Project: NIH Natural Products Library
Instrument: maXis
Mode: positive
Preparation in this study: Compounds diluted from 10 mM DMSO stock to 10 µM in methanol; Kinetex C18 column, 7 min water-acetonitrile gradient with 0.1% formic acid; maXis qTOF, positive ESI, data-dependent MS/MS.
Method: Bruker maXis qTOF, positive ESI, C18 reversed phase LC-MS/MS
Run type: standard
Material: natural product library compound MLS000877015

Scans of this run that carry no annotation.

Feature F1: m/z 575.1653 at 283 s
peaks = [(367.1383, 25), (366.1351, 39), (340.1115, 44), (332.1470, 22), (295.0880, 53), (293.6830, 24), (271.0846, 30), (270.0857, 24), (269.0804, 68), (217.8906, 20), (211.1105, 24), (206.0658, 25), (190.0486, 33), (162.0540, 100)]

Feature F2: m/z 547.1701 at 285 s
peaks = [(498.1785, 61), (366.1145, 50), (296.1013, 30), (295.0984, 100), (270.0862, 34), (269.0786, 72), (268.1077, 43), (205.0629, 30), (204.0660, 71), (186.0550, 60), (175.0818, 34), (174.0588, 30), (162.0554, 37), (161.0759, 34)]

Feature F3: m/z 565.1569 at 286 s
peaks = [(565.1598, 100), (563.3787, 91), (381.0957, 16), (364.0984, 26), (363.0854, 41), (290.0589, 15), (255.0557, 15), (230.2028, 17), (229.0944, 17), (197.0667, 38), (175.0862, 25), (166.0498, 23), (159.0679, 15), (158.0616, 16)]

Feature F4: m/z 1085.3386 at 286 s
peaks = [(684.3068, 13), (587.1273, 15), (544.1808, 26), (543.1753, 100), (499.1657, 15), (498.1784, 24), (497.1691, 45), (477.9100, 16), (340.1227, 23), (295.0907, 20), (230.1032, 25), (186.0523, 26), (146.0593, 31), (138.0962, 12)]

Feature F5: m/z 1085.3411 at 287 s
peaks = [(545.1962, 12), (545.1667, 9), (544.1811, 20), (543.1760, 100), (498.1709, 32), (497.1699, 57), (340.1167, 14), (295.0972, 17), (269.0786, 13), (230.1057, 10), (229.1026, 13), (204.0664, 26), (175.0873, 12), (146.0592, 38)]

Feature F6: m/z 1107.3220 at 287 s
peaks = [(1030.6807, 4), (852.2073, 5), (567.1591, 11), (566.1605, 42), (565.1603, 100), (564.9025, 5), (543.1693, 7), (517.8217, 4), (508.8659, 4), (382.0925, 6), (363.0841, 15), (345.0738, 4), (316.6938, 4), (197.0692, 12)]

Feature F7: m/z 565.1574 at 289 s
peaks = [(565.1591, 32), (563.3787, 100), (381.0982, 4), (363.0856, 29), (296.0976, 4), (271.1537, 4), (270.0876, 4), (269.0748, 4), (204.0708, 5), (197.0683, 11), (181.0492, 4), (175.0885, 4), (166.0470, 4), (146.0601, 4)]

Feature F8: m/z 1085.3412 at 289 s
peaks = [(544.1793, 40), (543.1782, 100), (498.1767, 18), (497.1704, 56), (426.1333, 10), (295.0967, 14), (295.0389, 10), (269.0802, 12), (205.0696, 15), (204.0650, 40), (201.1035, 9), (175.0873, 17), (162.0565, 10), (146.0591, 47)]

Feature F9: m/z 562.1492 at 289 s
peaks = [(398.1266, 44), (381.0919, 60), (363.0853, 87), (317.0822, 51), (295.0987, 70), (267.1003, 41), (231.0438, 74), (224.0065, 50), (213.0293, 74), (204.0666, 42), (203.1125, 41), (181.0501, 60), (147.0570, 42), (146.0620, 100)]

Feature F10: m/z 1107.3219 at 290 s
peaks = [(843.0108, 3), (587.1382, 6), (567.1719, 13), (566.1623, 38), (565.1592, 100), (547.1448, 4), (543.1626, 4), (523.1249, 4), (497.1533, 5), (412.3051, 4), (381.0956, 7), (363.0850, 12), (229.0877, 3), (226.0570, 4)]

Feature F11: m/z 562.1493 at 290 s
peaks = [(497.1738, 13), (381.1036, 18), (363.0824, 100), (302.8539, 13), (295.1027, 24), (276.0556, 14), (269.0877, 25), (204.0640, 45), (197.0681, 51), (181.0456, 16), (174.0876, 13), (162.0509, 30), (147.9756, 13), (146.0603, 20)]

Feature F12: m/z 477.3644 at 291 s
peaks = [(338.0238, 12), (332.1217, 16), (315.9821, 9), (305.0434, 9), (256.1372, 7), (253.9059, 6), (251.1805, 23), (250.8042, 9), (250.1781, 100), (249.9917, 9), (201.1385, 8), (191.1241, 10), (155.1248, 13), (130.0878, 9)]

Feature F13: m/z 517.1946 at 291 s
peaks = [(454.1460, 51), (269.1143, 51), (244.1108, 34), (243.0991, 72), (229.0918, 44), (204.0705, 35), (186.0556, 55), (184.0754, 33), (162.0506, 51), (160.0442, 34), (158.0600, 43), (146.0594, 100), (135.0432, 62), (133.0670, 71)]

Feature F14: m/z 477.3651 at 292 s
peaks = [(271.9044, 13), (266.1425, 11), (252.1928, 17), (251.1829, 52), (250.1763, 100), (250.1330, 16), (243.9582, 14), (221.1402, 11), (193.1490, 11), (175.1078, 18), (141.0327, 12), (135.0489, 13), (123.9131, 11), (111.1188, 21)]

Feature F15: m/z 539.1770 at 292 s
peaks = [(497.1753, 33), (425.0596, 22), (295.0942, 100), (269.0778, 36), (230.1358, 22), (230.1101, 37), (227.0574, 25), (204.0655, 54), (201.0664, 22), (186.0050, 22), (184.0738, 32), (159.0428, 28), (146.0587, 84), (134.0640, 26)]

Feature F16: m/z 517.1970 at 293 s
peaks = [(270.1184, 36), (269.1190, 50), (247.1174, 28), (243.1040, 100), (225.0928, 30), (211.0815, 31), (204.0645, 29), (201.1023, 41), (175.0884, 33), (161.0571, 28), (148.0746, 32), (146.0584, 75), (136.0488, 27), (135.0410, 85)]

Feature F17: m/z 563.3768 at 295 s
peaks = [(563.3782, 100), (561.3641, 40), (560.2433, 19), (496.6784, 18), (489.0783, 21), (328.0216, 18), (299.0905, 20), (180.9933, 23), (165.0740, 22), (160.0294, 17), (158.9586, 22), (158.0196, 20), (141.1488, 17), (95.8820, 17)]

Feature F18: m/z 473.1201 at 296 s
peaks = [(455.1594, 55), (454.1482, 100), (379.0805, 31), (376.0476, 36), (373.0670, 32), (371.2386, 33), (358.0377, 43), (311.0913, 39), (300.0948, 46), (299.0927, 79), (267.0679, 40), (266.7572, 31), (251.0789, 42), (217.9645, 31)]

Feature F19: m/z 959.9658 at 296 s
peaks = [(846.5986, 40), (743.6830, 44), (701.9441, 44), (660.5048, 42), (657.0413, 53), (638.0289, 53), (583.1084, 56), (498.1147, 100), (492.0938, 52), (477.1445, 40), (377.1484, 52), (315.1940, 39), (243.1787, 47), (122.1165, 56)]

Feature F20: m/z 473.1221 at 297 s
peaks = [(454.1413, 100), (414.0573, 91), (389.1002, 51), (375.8082, 61), (322.0256, 64), (310.0700, 52), (300.1141, 51), (299.0945, 99), (265.0758, 52), (249.8849, 52), (221.0370, 52), (204.0936, 70), (197.9812, 61), (133.9872, 60)]

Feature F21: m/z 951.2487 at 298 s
peaks = [(932.3047, 18), (748.1182, 18), (737.6809, 22), (629.1412, 19), (499.1180, 21), (498.1181, 100), (497.2418, 21), (478.1534, 22), (476.1448, 25), (455.1060, 24), (412.8836, 20), (344.0497, 25), (306.1466, 21), (160.0294, 25)]

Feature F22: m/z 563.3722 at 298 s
peaks = [(563.3793, 41), (561.3609, 100), (559.8900, 36), (498.1124, 42), (484.0864, 39), (401.1150, 40), (360.0381, 41), (295.1057, 44), (265.0078, 40), (254.9634, 54), (162.0499, 44), (158.0226, 38), (120.0860, 43), (114.0247, 36)]

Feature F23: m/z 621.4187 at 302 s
peaks = [(621.4166, 100), (617.8544, 3), (612.3801, 3), (543.4998, 4), (478.4796, 3), (477.5788, 3), (409.0825, 3), (352.0901, 5), (344.7758, 3), (322.3219, 3), (308.3059, 3), (306.8817, 3), (250.1845, 4), (178.9026, 3)]

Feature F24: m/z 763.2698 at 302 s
peaks = [(464.0788, 6), (426.1688, 7), (422.1271, 6), (421.1626, 6), (393.1355, 26), (353.0956, 34), (352.0922, 100), (340.0359, 6), (338.0685, 7), (337.0663, 25), (282.0938, 8), (260.2953, 6), (171.8809, 6), (158.0161, 6)]

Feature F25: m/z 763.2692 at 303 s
peaks = [(720.0402, 12), (675.1371, 11), (601.0604, 11), (453.2945, 11), (429.1447, 11), (355.0814, 10), (354.0844, 13), (353.0867, 13), (352.0943, 100), (343.0485, 13), (337.0678, 11), (319.1247, 13), (272.8212, 13), (244.9883, 11)]

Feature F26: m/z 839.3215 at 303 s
peaks = [(669.3781, 19), (508.0311, 18), (393.1402, 25), (385.2464, 17), (353.0928, 42), (352.0908, 100), (338.0675, 30), (337.1025, 27), (337.0708, 64), (315.0877, 16), (272.9692, 20), (253.2975, 18), (187.9321, 17), (153.9719, 16)]

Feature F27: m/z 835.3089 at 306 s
peaks = [(792.0104, 20), (664.2325, 20), (447.1577, 19), (435.3055, 21), (430.1572, 44), (429.1465, 100), (421.0968, 20), (370.8927, 20), (353.1334, 20), (329.1358, 23), (317.0902, 20), (312.9535, 22), (179.1155, 24), (107.9757, 25)]

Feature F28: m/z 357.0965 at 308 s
peaks = [(357.0930, 100), (341.0754, 38), (325.0715, 70), (299.0921, 29), (298.0803, 39), (271.0850, 28), (270.0894, 56), (267.0659, 39), (227.0703, 30), (195.0253, 26), (165.0535, 26), (148.0504, 71), (137.0583, 26), (107.0529, 30)]

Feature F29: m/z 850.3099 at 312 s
peaks = [(807.9469, 12), (480.1377, 23), (479.1434, 33), (437.0940, 12), (435.1642, 17), (428.1510, 12), (395.1648, 13), (395.1519, 21), (394.1625, 100), (333.1960, 12), (286.7322, 13), (283.2077, 12), (109.9720, 12), (107.9656, 31)]

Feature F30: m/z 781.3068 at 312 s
peaks = [(593.2486, 43), (412.1310, 52), (410.1392, 100), (400.0507, 43), (396.1510, 44), (389.2173, 41), (317.0299, 48), (298.1097, 44), (284.0256, 46), (283.0503, 43), (273.2780, 50), (240.8930, 45), (227.0784, 41), (225.9012, 46)]

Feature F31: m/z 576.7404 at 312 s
peaks = [(404.0575, 52), (396.1747, 48), (394.1585, 100), (381.1346, 43), (372.1853, 53), (372.1326, 80), (366.0940, 43), (363.1174, 92), (354.0627, 44), (344.0912, 45), (342.0907, 42), (340.0428, 46), (316.1097, 63), (273.1069, 43)]

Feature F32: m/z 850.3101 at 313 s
peaks = [(826.7308, 26), (687.1153, 38), (477.4267, 27), (465.1085, 31), (461.2277, 33), (458.7604, 26), (447.8530, 27), (430.8162, 25), (409.2556, 34), (395.1617, 74), (394.1943, 26), (394.1632, 100), (261.1146, 28), (107.0324, 28)]

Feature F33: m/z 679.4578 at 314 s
peaks = [(679.4621, 100), (573.9218, 3), (566.0624, 3), (546.9348, 3), (535.0054, 3), (477.9882, 4), (440.3956, 3), (437.8473, 4), (394.1821, 4), (307.2098, 3), (306.1607, 3), (211.0762, 3), (139.0779, 4), (111.0037, 4)]

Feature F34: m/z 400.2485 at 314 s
peaks = [(398.2325, 30), (368.4138, 35), (290.9102, 34), (273.1174, 27), (228.0968, 28), (227.1149, 32), (213.0906, 25), (187.1145, 31), (182.0714, 34), (159.0414, 33), (137.1156, 42), (135.0456, 100), (131.1617, 34), (97.1059, 29)]

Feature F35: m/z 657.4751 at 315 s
peaks = [(499.0194, 41), (496.9846, 39), (441.1185, 48), (419.8243, 53), (394.1617, 44), (383.1089, 51), (371.1733, 37), (365.0710, 40), (344.8463, 42), (289.2018, 38), (288.1867, 54), (236.0863, 49), (133.9873, 55), (117.0907, 100)]

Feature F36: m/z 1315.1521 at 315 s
peaks = [(894.7752, 23), (803.8917, 32), (791.8153, 30), (646.6951, 32), (555.1061, 29), (493.6005, 37), (479.1246, 26), (401.1869, 27), (396.1215, 30), (395.1069, 100), (394.1653, 26), (365.0526, 28), (357.1550, 30), (345.1606, 38)]

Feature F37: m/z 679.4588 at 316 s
peaks = [(679.4615, 100), (677.4073, 3), (649.5272, 4), (595.1901, 3), (572.0682, 3), (569.7284, 3), (433.1494, 3), (387.7037, 4), (362.2318, 3), (357.9300, 3), (353.1226, 3), (307.3771, 3), (244.2443, 3), (156.9548, 3)]

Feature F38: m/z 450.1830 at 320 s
peaks = [(313.0806, 52), (286.0555, 49), (257.1166, 49), (231.1056, 100), (229.0835, 47), (214.0933, 49), (186.1002, 42), (185.0996, 57), (172.0845, 47), (163.0674, 44), (146.0951, 49), (142.0700, 43), (106.1365, 42), (103.0931, 44)]

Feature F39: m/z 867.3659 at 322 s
peaks = [(864.5631, 3), (457.1587, 3), (455.1718, 19), (454.3458, 3), (454.1733, 24), (453.5020, 3), (453.1703, 100), (452.4557, 3), (417.3968, 3), (411.3438, 3), (400.9711, 3), (400.8715, 3), (308.9002, 3), (299.1900, 4)]

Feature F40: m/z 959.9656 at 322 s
peaks = [(753.0251, 36), (730.0617, 40), (636.0889, 35), (528.9863, 39), (518.9860, 37), (438.2258, 32), (438.1800, 42), (437.2025, 100), (407.0198, 38), (339.9477, 44), (339.1592, 42), (313.1052, 35), (258.9416, 41), (175.0343, 41)]

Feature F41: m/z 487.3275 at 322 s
peaks = [(484.1954, 51), (446.1065, 54), (436.5233, 54), (427.2335, 45), (390.1432, 100), (315.8441, 44), (249.0233, 41), (220.9806, 40), (203.0115, 47), (174.1296, 42), (145.0173, 51), (134.0977, 58), (132.0794, 47), (124.9857, 45)]

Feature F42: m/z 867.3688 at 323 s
peaks = [(682.6730, 3), (657.1384, 3), (455.1688, 19), (455.1184, 3), (454.1730, 34), (454.0878, 3), (453.1698, 100), (452.6681, 3), (437.2029, 3), (375.8510, 3), (277.7983, 3), (250.1652, 3), (236.2516, 3), (230.9917, 3)]

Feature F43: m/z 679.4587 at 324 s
peaks = [(679.4660, 10), (677.4396, 28), (677.3610, 8), (566.3089, 8), (566.1194, 7), (472.8416, 7), (438.1918, 13), (437.1935, 100), (406.4706, 8), (377.1176, 7), (304.1303, 8), (303.1113, 8), (247.9351, 8), (114.0163, 8)]

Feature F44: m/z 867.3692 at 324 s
peaks = [(734.1823, 11), (479.9221, 9), (467.9375, 10), (455.1768, 22), (454.1707, 33), (453.1672, 100), (451.3391, 10), (353.9274, 9), (334.1128, 9), (318.9933, 9), (305.0854, 9), (301.8540, 9), (277.0025, 9), (165.0712, 9)]

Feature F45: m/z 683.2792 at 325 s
peaks = [(681.4854, 5), (593.2497, 6), (439.2002, 11), (438.1947, 52), (437.1949, 100), (436.8898, 6), (430.6925, 7), (426.6829, 5), (305.1098, 5), (284.9964, 5), (283.1145, 7), (272.1840, 6), (265.2217, 8), (228.9663, 6)]

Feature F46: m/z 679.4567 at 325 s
peaks = [(679.4517, 22), (677.4354, 24), (453.1788, 10), (437.3915, 8), (437.1924, 100), (414.1181, 8), (405.1432, 9), (281.0153, 9), (280.1784, 10), (261.1051, 8), (223.9822, 10), (186.0596, 9), (133.9850, 9), (126.9494, 10)]

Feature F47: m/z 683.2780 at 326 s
peaks = [(613.2375, 11), (604.9068, 13), (509.8091, 14), (446.9352, 12), (438.1954, 55), (437.1943, 100), (419.1840, 14), (407.4819, 11), (352.9057, 11), (309.9577, 11), (303.1263, 18), (269.0635, 11), (162.0474, 12), (128.9462, 12)]

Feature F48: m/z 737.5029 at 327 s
peaks = [(737.5016, 100), (640.0812, 14), (569.9659, 16), (565.1200, 14), (553.1239, 15), (541.7289, 14), (504.1982, 14), (454.8850, 14), (441.8333, 15), (438.0135, 17), (434.8535, 15), (400.9908, 14), (229.0836, 18), (172.1185, 18)]

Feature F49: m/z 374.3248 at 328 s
peaks = [(347.1864, 28), (317.1122, 26), (316.1135, 47), (301.0421, 8), (289.1275, 37), (284.7983, 35), (278.8310, 40), (269.0018, 34), (262.9578, 26), (256.2332, 32), (255.2301, 100), (240.9647, 29), (233.0837, 29), (198.0906, 67)]

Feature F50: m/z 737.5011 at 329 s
peaks = [(737.5023, 100), (735.4798, 5), (666.8533, 4), (644.1071, 4), (585.2594, 3), (559.3211, 3), (515.2759, 4), (500.4655, 4), (454.1700, 8), (453.8465, 4), (394.4586, 5), (393.7394, 3), (382.2180, 4), (323.1879, 4)]

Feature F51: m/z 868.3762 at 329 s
peaks = [(656.7462, 23), (495.1322, 17), (464.0627, 16), (456.1714, 15), (455.1761, 53), (454.1716, 100), (453.1683, 18), (452.1605, 18), (441.0020, 24), (439.1468, 16), (424.1505, 19), (418.2684, 16), (382.1749, 14), (123.9446, 24)]

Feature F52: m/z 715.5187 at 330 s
peaks = [(713.4490, 42), (525.8145, 50), (510.8478, 43), (473.7937, 53), (385.1839, 41), (362.2053, 40), (305.9307, 47), (276.8765, 47), (224.0149, 50), (191.0830, 54), (191.0197, 48), (139.1131, 57), (117.1229, 43), (117.0949, 100)]

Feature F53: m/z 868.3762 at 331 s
peaks = [(703.0355, 33), (652.1725, 33), (455.1844, 59), (454.1779, 100), (451.2121, 32), (418.8174, 32), (382.2715, 35), (350.4125, 37), (304.9011, 35), (236.1565, 33), (226.9438, 34), (216.9283, 34), (135.0028, 37), (107.9672, 42)]

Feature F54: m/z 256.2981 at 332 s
peaks = [(256.3001, 100), (254.0039, 39), (252.8253, 24), (223.0206, 19), (215.1492, 48), (212.9216, 39), (179.9314, 51), (179.1100, 29), (171.8806, 21), (170.0900, 40), (141.0681, 28)]

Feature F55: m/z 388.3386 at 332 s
peaks = [(368.1875, 100), (295.2094, 67), (232.9767, 81), (221.1016, 58), (187.0324, 65), (181.1643, 67), (179.1314, 80), (173.1354, 61), (163.1460, 54), (155.1395, 68), (150.1015, 68), (121.1021, 67), (97.0978, 65), (97.0606, 52)]

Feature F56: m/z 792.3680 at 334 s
peaks = [(596.8470, 51), (491.2284, 35), (455.2332, 52), (440.9510, 34), (438.1981, 100), (437.1992, 38), (419.0332, 39), (343.1443, 61), (314.9535, 59), (303.1035, 44), (243.9395, 38), (149.0939, 33), (139.1271, 40), (115.0322, 33)]

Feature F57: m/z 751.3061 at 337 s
peaks = [(695.3872, 27), (617.8237, 22), (481.8021, 22), (440.2065, 21), (438.2007, 53), (437.1945, 100), (368.7911, 22), (366.8333, 25), (357.0600, 22), (337.1081, 57), (335.0112, 21), (287.1266, 28), (223.9846, 26), (167.8134, 27)]

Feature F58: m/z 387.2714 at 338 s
peaks = [(387.2757, 34), (360.0486, 42), (282.2839, 37), (271.1663, 59), (254.2324, 34), (250.1802, 29), (229.8309, 41), (216.9806, 66), (193.0559, 51), (175.0077, 40), (150.1226, 100), (133.0619, 52), (128.9528, 50), (121.0211, 48)]

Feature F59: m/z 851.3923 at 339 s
peaks = [(829.6099, 12), (677.0659, 13), (586.1769, 12), (543.1461, 15), (439.1952, 15), (438.1927, 30), (437.1936, 100), (408.1763, 12), (370.8885, 13), (299.1447, 13), (245.1279, 13), (175.9621, 11), (133.0830, 11), (133.0646, 14)]

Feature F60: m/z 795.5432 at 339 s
peaks = [(795.5363, 100), (773.2014, 20), (603.0613, 29), (579.2632, 18), (535.0728, 21), (507.2317, 19), (447.8814, 24), (438.1958, 26), (437.1979, 26), (410.7579, 19), (325.1790, 18), (282.0297, 21), (178.9156, 22), (172.1076, 20)]
